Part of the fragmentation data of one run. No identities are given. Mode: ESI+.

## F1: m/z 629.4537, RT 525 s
627.4402 -- 100, 297.2454 -- 83, 627.3496 -- 73, 383.3232 -- 63, 159.0986 -- 62, 145.1029 -- 55, 334.2921 -- 54, 123.1184 -- 52, 149.0723 -- 48, 251.1035 -- 48, 568.9583 -- 47, 179.0668 -- 45, 419.1340 -- 44, 350.3083 -- 43, 233.1908 -- 42, 283.2342 -- 40, 555.4432 -- 39, 627.5010 -- 39, 273.1086 -- 38, 439.3611 -- 35, 565.3672 -- 35, 626.4844 -- 35, 211.0890 -- 34, 167.0935 -- 32, 627.3898 -- 31, 512.4020 -- 30, 325.2610 -- 30, 384.3334 -- 30

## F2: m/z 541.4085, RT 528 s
541.4065 -- 100, 539.4314 -- 6, 522.4809 -- 4, 522.4284 -- 3, 261.1617 -- 3, 229.1899 -- 3, 257.1842 -- 3, 272.1512 -- 3, 209.1427 -- 3, 251.1430 -- 3, 189.1186 -- 3, 145.0844 -- 3, 517.3586 -- 3, 432.4236 -- 2, 426.4108 -- 2, 91.0075 -- 2, 305.2910 -- 2, 447.3402 -- 2, 301.1490 -- 2, 523.3698 -- 2, 173.0022 -- 2, 525.4358 -- 1, 301.2580 -- 1, 536.2238 -- 1

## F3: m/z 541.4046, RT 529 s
541.3995 -- 100, 145.0929 -- 12, 309.2800 -- 10, 233.0912 -- 10, 538.5148 -- 9, 255.2419 -- 9, 327.2229 -- 9, 293.1582 -- 8, 427.3474 -- 8, 189.0842 -- 8, 334.1763 -- 7, 329.3097 -- 7, 255.2211 -- 6, 256.2321 -- 6, 278.2599 -- 6, 279.2046 -- 6, 526.4286 -- 6, 539.3917 -- 5, 262.1118 -- 5, 286.1967 -- 5, 223.1123 -- 5, 397.2928 -- 4, 381.3044 -- 3, 316.9215 -- 3

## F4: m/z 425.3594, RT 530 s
180.9897 -- 100, 423.2998 -- 98, 423.2113 -- 88, 264.1815 -- 86, 237.0516 -- 84, 121.0984 -- 82, 407.3803 -- 76, 325.1967 -- 73, 173.1342 -- 71, 78.8877 -- 70, 187.0657 -- 68, 423.3563 -- 67, 232.2109 -- 66, 109.1025 -- 64, 275.2071 -- 64, 175.1416 -- 62, 177.1661 -- 61, 139.1545 -- 60, 201.1452 -- 60, 224.1401 -- 59, 117.0705 -- 58, 220.2140 -- 57, 365.1333 -- 56, 161.1393 -- 54, 226.1810 -- 53, 422.1785 -- 53, 409.3184 -- 52, 257.1563 -- 51

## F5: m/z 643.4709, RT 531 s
643.4725 -- 100, 641.4926 -- 69, 640.5006 -- 31, 641.4050 -- 20, 624.5562 -- 17, 309.2671 -- 16, 297.2404 -- 16, 261.1024 -- 16, 320.2795 -- 16, 628.5623 -- 15, 117.0783 -- 14, 313.2534 -- 14, 326.2649 -- 14, 312.1832 -- 14, 337.0536 -- 13, 624.3522 -- 13, 183.1172 -- 12, 604.5298 -- 12, 333.2371 -- 11, 505.3357 -- 11, 626.3860 -- 11, 640.3275 -- 11, 329.2589 -- 11, 230.1608 -- 10, 382.2826 -- 10, 513.2969 -- 10, 165.1301 -- 9, 504.4122 -- 9

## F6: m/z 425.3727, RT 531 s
425.3681 -- 100, 180.9897 -- 57, 293.1079 -- 33, 205.1907 -- 27, 215.1566 -- 27, 219.1734 -- 23, 241.1193 -- 20, 203.1759 -- 20, 423.3633 -- 19, 423.2994 -- 18, 368.1807 -- 17, 220.1824 -- 17, 349.1803 -- 17, 423.3935 -- 17, 423.1612 -- 16, 160.9902 -- 16, 285.2287 -- 16, 116.0682 -- 15, 141.0925 -- 14, 177.1612 -- 14, 135.1020 -- 14, 294.1078 -- 14, 159.1103 -- 13, 365.1465 -- 13, 351.3022 -- 12, 367.1917 -- 12, 173.1233 -- 12, 179.1780 -- 11

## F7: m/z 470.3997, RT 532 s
429.3759 -- 100, 430.3664 -- 47, 411.3564 -- 45, 337.1031 -- 31, 431.3103 -- 28, 111.1036 -- 25, 120.0718 -- 24, 175.1397 -- 24, 221.1612 -- 24, 271.1783 -- 23, 337.0355 -- 23, 123.1037 -- 23, 431.3680 -- 22, 427.3513 -- 21, 255.1763 -- 20, 255.1931 -- 20, 239.1779 -- 20, 429.2946 -- 20, 243.0028 -- 20, 357.2878 -- 20, 359.3152 -- 19, 173.1259 -- 19, 171.0936 -- 18, 219.1400 -- 18, 261.1053 -- 17, 422.3370 -- 17, 329.2281 -- 17, 412.3584 -- 17

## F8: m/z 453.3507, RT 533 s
453.3513 -- 100, 337.0847 -- 9, 451.3867 -- 9, 233.0803 -- 6, 381.3513 -- 6, 451.4592 -- 6, 436.4143 -- 5, 243.2320 -- 5, 436.4624 -- 5, 187.1752 -- 5, 235.1898 -- 5, 413.3123 -- 4, 450.3838 -- 3, 435.2418 -- 3, 435.4025 -- 3, 283.0536 -- 2, 450.8839 -- 2, 448.0104 -- 2

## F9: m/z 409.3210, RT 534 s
407.3711 -- 100, 123.1134 -- 90, 203.1744 -- 84, 323.2513 -- 68, 407.2781 -- 60, 215.1833 -- 54, 205.1861 -- 50, 206.2126 -- 49, 179.1845 -- 47, 311.2782 -- 44, 137.1402 -- 43, 407.3200 -- 41, 229.1945 -- 37, 175.1551 -- 35, 389.2914 -- 35, 309.2349 -- 34, 340.2123 -- 32, 217.1857 -- 31, 219.1987 -- 31, 392.3886 -- 28, 204.1838 -- 23, 199.1090 -- 21, 407.1193 -- 19, 203.9688 -- 19, 327.2620 -- 12

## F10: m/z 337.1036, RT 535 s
337.1042 -- 100, 321.3176 -- 3, 319.2770 -- 2, 97.1070 -- 2, 278.8546 -- 2, 212.1959 -- 1, 226.2267 -- 1, 322.3284 -- 1, 139.1469 -- 1, 125.0880 -- 1, 335.2424 -- 1, 322.2868 -- 1, 165.1617 -- 1, 335.3033 -- 1, 335.1978 -- 1, 237.2185 -- 1

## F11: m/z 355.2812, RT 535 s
355.2780 -- 100, 235.7339 -- 14, 241.0663 -- 13, 283.2398 -- 12, 351.0664 -- 9, 97.0960 -- 8, 233.0753 -- 7, 338.3552 -- 5, 263.2316 -- 3

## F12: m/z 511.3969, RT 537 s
511.3997 -- 100, 509.4501 -- 12, 337.1236 -- 6, 411.3107 -- 5, 243.1643 -- 5, 509.2267 -- 4, 446.2760 -- 4, 475.4331 -- 4, 438.3448 -- 4, 490.4365 -- 3, 299.2543 -- 3, 492.4049 -- 3, 163.1467 -- 3, 280.2334 -- 3, 301.7818 -- 2, 245.9342 -- 2, 394.3124 -- 2, 509.3703 -- 2, 193.1641 -- 1

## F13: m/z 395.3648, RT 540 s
395.3650 -- 100, 219.2172 -- 35, 133.0981 -- 29, 275.2505 -- 25, 145.1046 -- 24, 159.1203 -- 24, 253.1655 -- 21, 209.2370 -- 19, 393.2946 -- 18, 187.1202 -- 16, 315.3078 -- 16, 155.1050 -- 15, 109.1029 -- 14, 337.0824 -- 14, 255.2150 -- 14, 131.0916 -- 14, 199.2465 -- 12, 286.2649 -- 12, 217.1932 -- 11, 227.1730 -- 11, 308.2993 -- 11, 377.3363 -- 11, 336.3025 -- 10, 325.2452 -- 10, 199.1406 -- 9, 135.1097 -- 8, 174.1364 -- 7, 95.0849 -- 7

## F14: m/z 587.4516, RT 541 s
555.4248 -- 100, 411.3647 -- 34, 555.3609 -- 28, 585.4431 -- 27, 556.4307 -- 24, 514.4241 -- 23, 411.2899 -- 19, 513.3977 -- 17, 291.2035 -- 11, 397.3588 -- 10, 555.2947 -- 10, 412.3608 -- 10, 251.0600 -- 9, 329.2447 -- 9, 429.3743 -- 9, 568.5570 -- 9, 513.3541 -- 9, 585.2556 -- 9, 287.1824 -- 8, 221.1355 -- 8, 259.0240 -- 8, 257.1117 -- 8, 319.1842 -- 8, 241.0995 -- 8, 399.3345 -- 8, 165.1339 -- 7, 295.2321 -- 7, 363.1796 -- 7

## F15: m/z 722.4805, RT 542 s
663.4504 -- 100, 685.4429 -- 80, 664.4515 -- 54, 551.3232 -- 46, 439.2048 -- 45, 495.2677 -- 42, 607.3888 -- 37, 383.1359 -- 25, 608.3903 -- 25, 439.1625 -- 18, 552.3129 -- 17, 327.0823 -- 16, 496.2747 -- 15, 440.2033 -- 14, 665.4631 -- 9, 328.0774 -- 9, 685.3253 -- 8, 384.1484 -- 7, 609.3969 -- 7, 719.4960 -- 7, 686.4208 -- 6, 307.1072 -- 6, 251.0519 -- 5, 664.3046 -- 5, 313.2448 -- 5, 620.3749 -- 5, 253.7943 -- 4, 496.2033 -- 4

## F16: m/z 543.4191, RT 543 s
543.4204 -- 100, 511.3802 -- 30, 511.4073 -- 25, 469.3908 -- 21, 512.4007 -- 16, 541.4232 -- 15, 511.3300 -- 12, 469.3448 -- 11, 511.2867 -- 7, 260.0981 -- 7, 470.3990 -- 6, 279.2289 -- 6, 470.3300 -- 6, 409.8816 -- 6, 411.2278 -- 6, 144.0877 -- 5, 525.4191 -- 5, 526.4041 -- 5, 213.0677 -- 5, 167.9997 -- 5, 472.4188 -- 5, 525.2816 -- 5, 367.3119 -- 5, 513.4126 -- 5, 525.4592 -- 4, 541.3481 -- 4, 255.1189 -- 4, 540.5346 -- 4

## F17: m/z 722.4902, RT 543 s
663.4427 -- 100, 685.4314 -- 58, 495.2713 -- 39, 664.4601 -- 36, 607.3854 -- 26, 551.3250 -- 26, 552.3286 -- 21, 439.2049 -- 20, 665.4708 -- 19, 685.3509 -- 17, 383.1411 -- 15, 327.0740 -- 14, 439.1652 -- 13, 664.4033 -- 12, 686.4481 -- 11, 719.5372 -- 10, 496.2363 -- 10, 607.3339 -- 9, 685.4893 -- 9, 553.3358 -- 8, 357.2925 -- 8, 663.3266 -- 8, 552.2649 -- 7, 608.3950 -- 7, 439.1300 -- 7, 608.3019 -- 6, 663.2823 -- 6, 385.1278 -- 6

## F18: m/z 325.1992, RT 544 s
325.1996 -- 100, 304.9659 -- 4

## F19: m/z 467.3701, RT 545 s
467.3713 -- 100, 448.4792 -- 29, 351.2117 -- 19, 171.1459 -- 17, 110.1024 -- 16, 97.1062 -- 15, 465.3864 -- 14, 283.1875 -- 14, 267.2740 -- 14, 91.0584 -- 13, 460.1875 -- 12, 447.4171 -- 11, 465.3543 -- 11, 385.3479 -- 11, 337.2272 -- 11, 393.3289 -- 10, 420.3823 -- 9, 137.1208 -- 9, 411.4031 -- 6

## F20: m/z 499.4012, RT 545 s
467.3696 -- 100, 425.3549 -- 54, 467.3245 -- 24, 497.4020 -- 19, 468.3622 -- 17, 468.3819 -- 17, 481.3501 -- 16, 467.2531 -- 12, 213.0406 -- 12, 469.3706 -- 12, 488.9496 -- 11, 169.0072 -- 9, 465.3904 -- 9, 269.1253 -- 9, 463.4158 -- 9, 457.2475 -- 8, 469.3422 -- 8, 497.3350 -- 8, 243.2185 -- 8, 184.0472 -- 7, 407.3397 -- 7, 496.4122 -- 7, 230.0429 -- 7, 325.2041 -- 7, 409.2690 -- 6, 439.3695 -- 6, 399.3669 -- 6, 492.5409 -- 6

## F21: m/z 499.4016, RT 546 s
499.4001 -- 100, 497.4181 -- 47, 467.3515 -- 42, 468.3541 -- 37, 425.3510 -- 27, 228.1615 -- 24, 483.4222 -- 18, 225.2160 -- 17, 125.1000 -- 15, 231.2047 -- 15, 365.1540 -- 14, 197.0589 -- 14, 467.4294 -- 14, 426.3581 -- 13, 186.0433 -- 13, 497.3324 -- 12, 468.3890 -- 11, 321.2806 -- 11, 466.3223 -- 11, 371.2744 -- 10, 475.3353 -- 10, 169.0452 -- 9, 465.0320 -- 9, 467.2893 -- 8, 479.4384 -- 7

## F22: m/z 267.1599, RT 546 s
171.1107 -- 100, 249.1159 -- 88, 230.1110 -- 79, 257.9878 -- 62, 249.9779 -- 21

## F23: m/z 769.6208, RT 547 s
769.6106 -- 100, 767.5662 -- 15, 243.2106 -- 7, 260.2329 -- 7, 283.2655 -- 6, 589.4971 -- 6, 766.6665 -- 5, 588.5813 -- 5, 765.6286 -- 5, 284.2184 -- 4, 329.1846 -- 4, 284.2504 -- 4, 578.4460 -- 4, 440.3690 -- 4, 391.2184 -- 4, 588.5430 -- 4, 145.1024 -- 4, 507.3356 -- 4, 601.4166 -- 4, 766.5593 -- 4, 261.2306 -- 4, 268.2757 -- 4, 361.1636 -- 4, 766.6258 -- 4, 104.0763 -- 4, 291.2164 -- 4, 175.0417 -- 3, 307.2642 -- 3

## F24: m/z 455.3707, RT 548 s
423.3416 -- 100, 453.3904 -- 63, 254.2508 -- 27, 381.3571 -- 20, 122.0694 -- 20, 424.3092 -- 20, 254.1202 -- 19, 226.2195 -- 18, 423.2730 -- 18, 229.1304 -- 18, 439.3278 -- 17, 338.0908 -- 16, 453.3002 -- 16, 425.3223 -- 16, 244.2272 -- 15, 233.1426 -- 14, 436.4376 -- 14, 299.2117 -- 13, 395.3315 -- 13, 421.4395 -- 13, 303.3050 -- 9, 227.2161 -- 9, 419.0285 -- 4

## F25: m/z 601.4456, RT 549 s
411.3606 -- 100, 412.3668 -- 34, 601.4499 -- 12, 411.2720 -- 10, 317.1739 -- 10, 413.3591 -- 7, 599.4202 -- 6, 319.1889 -- 6, 261.1110 -- 5, 227.2034 -- 5, 323.2289 -- 4, 318.1724 -- 4, 133.0680 -- 4, 175.1374 -- 3, 412.2869 -- 3, 211.1415 -- 3, 411.1132 -- 3, 280.2216 -- 3, 413.2156 -- 3, 251.2056 -- 3, 412.4460 -- 3, 398.3324 -- 3, 342.2990 -- 3, 342.2193 -- 3, 412.2598 -- 2, 564.3801 -- 2, 321.2402 -- 2, 366.1022 -- 2

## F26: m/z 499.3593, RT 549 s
215.0964 -- 100, 195.1292 -- 70, 423.2482 -- 69, 97.0631 -- 67, 400.3387 -- 63, 432.9888 -- 63, 467.3740 -- 60, 362.3733 -- 57, 261.0947 -- 54, 195.0934 -- 52, 497.4229 -- 45, 309.2415 -- 44, 468.3738 -- 44, 338.0983 -- 43, 496.4137 -- 42, 467.3287 -- 33, 497.3854 -- 32, 497.2050 -- 30, 365.1180 -- 29, 239.2337 -- 14

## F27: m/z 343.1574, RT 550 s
163.0720 -- 100, 105.0347 -- 22, 164.0726 -- 20, 307.2269 -- 19, 341.3629 -- 17, 169.1213 -- 17, 233.2130 -- 12, 125.0731 -- 11, 341.2930 -- 11, 341.2580 -- 7

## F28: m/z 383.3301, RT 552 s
383.3319 -- 100, 247.2482 -- 30, 341.0810 -- 15, 229.1545 -- 14, 340.3515 -- 13, 187.1537 -- 12, 381.3640 -- 12, 109.0862 -- 11, 189.1744 -- 11, 259.2430 -- 11, 171.0815 -- 11, 95.0787 -- 10, 163.1453 -- 9, 248.2085 -- 9, 326.2565 -- 8, 239.1890 -- 8, 201.1024 -- 7, 381.2632 -- 7, 165.1667 -- 7, 235.1317 -- 7, 175.0935 -- 6, 231.1765 -- 6, 135.1116 -- 4

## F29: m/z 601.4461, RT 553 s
317.1747 -- 100, 601.4422 -- 100, 319.1835 -- 25, 411.3575 -- 22, 318.1706 -- 13, 412.3638 -- 12, 365.1663 -- 11, 598.4995 -- 10, 325.1959 -- 9, 599.4761 -- 8, 319.2228 -- 8, 365.0562 -- 8, 283.2678 -- 8, 85.1020 -- 8, 135.1161 -- 8, 264.2015 -- 7, 381.1490 -- 7, 317.0930 -- 7, 233.0992 -- 7, 497.5123 -- 6, 315.1583 -- 6, 317.0130 -- 6, 599.3737 -- 6, 269.2513 -- 6, 257.2447 -- 6, 345.1978 -- 6, 279.2365 -- 6, 263.1696 -- 5

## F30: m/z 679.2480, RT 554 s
365.1341 -- 100, 337.1020 -- 35, 366.1265 -- 21, 367.1338 -- 9, 242.1416 -- 8, 428.2840 -- 6, 406.2977 -- 6, 338.0568 -- 6, 364.9966 -- 6, 234.0517 -- 6, 495.2305 -- 6, 299.2836 -- 5, 663.4983 -- 5, 676.4736 -- 5, 275.2088 -- 5, 287.2092 -- 5, 265.1507 -- 5, 378.2433 -- 5, 338.0929 -- 4, 241.2198 -- 4, 428.3589 -- 4, 611.4536 -- 4, 675.4640 -- 4, 339.0694 -- 4, 123.0806 -- 4, 597.8737 -- 4, 644.6068 -- 4, 399.3593 -- 4

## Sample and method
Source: Homo sapiens
MS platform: maXis
Sample: material: skin swab; treatment: decomposition of donor body outdoors; clinical group: deceased; extract: 80% methanol; method: reverse phase C18, positive ESI, maXis II
Project: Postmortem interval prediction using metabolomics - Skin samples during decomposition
